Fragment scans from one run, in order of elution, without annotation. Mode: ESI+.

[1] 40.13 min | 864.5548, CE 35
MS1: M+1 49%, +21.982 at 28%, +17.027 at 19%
m/z	rel_int
751.3200	6
819.5248	4
836.3251	5
846.4444	100
847.4512	40
848.4442	7

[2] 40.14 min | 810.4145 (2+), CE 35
m/z	rel_int
665.8856	7
666.5630	9
680.0402	45
681.0395	10
722.6057	12
727.8303	5
736.5972	100
737.5986	16
787.9074	10
788.5084	7
793.7010	5
801.6865	13
1065.4655	6
1066.5027	4
1164.5100	17
1165.5625	11
1221.4885	8
1222.5698	5

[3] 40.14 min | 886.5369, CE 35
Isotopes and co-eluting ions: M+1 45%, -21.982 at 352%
m/z	rel_int
745.4247	7
773.4962	4
801.4825	4
828.5297	10
838.5182	4
840.5015	13
841.5274	4
842.5696	4
856.5501	100
857.7051	34
858.5526	78
859.6323	25
868.5169	74
869.5995	19

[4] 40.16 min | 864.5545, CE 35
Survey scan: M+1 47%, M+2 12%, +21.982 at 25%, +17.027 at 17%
m/z	rel_int
733.3333	4
751.3909	8
819.4062	4
836.2963	5
846.4262	100
847.4080	33

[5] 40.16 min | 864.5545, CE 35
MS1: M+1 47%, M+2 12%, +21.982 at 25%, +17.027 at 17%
m/z	rel_int
733.3657	3
751.3202	6
819.4438	4
836.3133	5
846.4260	100
847.4090	38
848.4182	8

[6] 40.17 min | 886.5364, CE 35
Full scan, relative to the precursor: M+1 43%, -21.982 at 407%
m/z	rel_int
745.5355	7
773.5518	5
801.6002	4
828.5922	9
829.5482	6
838.5250	3
840.5699	12
841.5617	7
842.5671	5
856.5533	100
857.5915	50
858.5533	96
859.5507	39
860.5574	7
868.5619	66
869.5552	32
870.5229	6

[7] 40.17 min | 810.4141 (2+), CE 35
m/z	rel_int
666.0483	23
680.0744	100
680.9605	6
722.6664	24
736.2985	88
737.0225	93
787.7580	13
788.4518	21
793.1348	10
801.4620	15
802.0895	56
994.4308	10
1065.4313	13
1066.4932	8
1164.4434	43
1165.3989	21
1221.5535	13
1222.5337	9

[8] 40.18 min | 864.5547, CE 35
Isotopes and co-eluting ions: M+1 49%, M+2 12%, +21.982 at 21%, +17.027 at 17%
m/z	rel_int
733.3538	4
751.3365	6
819.4619	3
836.3537	6
846.3988	100
847.4041	36

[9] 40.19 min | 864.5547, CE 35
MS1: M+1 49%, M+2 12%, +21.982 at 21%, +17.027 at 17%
m/z	rel_int
751.3662	6
819.3339	3
836.3405	5
846.3450	100
847.4210	41
848.5329	9

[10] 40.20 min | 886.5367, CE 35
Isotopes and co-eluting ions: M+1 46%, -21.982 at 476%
m/z	rel_int
745.5058	8
773.5148	5
801.4294	6
828.5366	11
829.5797	5
840.4865	15
841.6039	7
842.6110	5
856.5626	100
857.5870	45
858.5624	95
859.5317	42
860.6593	6
868.5395	70
869.5493	30
870.5600	4

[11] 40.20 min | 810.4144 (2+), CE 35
m/z	rel_int
308.2198	4
666.1500	26
680.0618	95
681.0478	6
722.6022	22
727.7279	4
736.3617	100
736.9930	72
788.2643	26
793.6138	11
801.9081	57
994.3288	7
1065.4226	15
1066.4347	7
1164.5255	38
1165.5627	18
1221.5002	16
1222.5658	10

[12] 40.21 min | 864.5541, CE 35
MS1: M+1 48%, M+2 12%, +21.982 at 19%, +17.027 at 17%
m/z	rel_int
733.2961	4
751.2879	8
819.3643	4
836.3569	6
846.3932	100
847.4127	34

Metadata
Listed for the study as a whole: Jatropha curcas, blank sample
MS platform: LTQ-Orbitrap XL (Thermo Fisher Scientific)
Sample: isolate: KDRI2022_SE15_JC0002; dev stage: stage 2; tissue: fruit
Data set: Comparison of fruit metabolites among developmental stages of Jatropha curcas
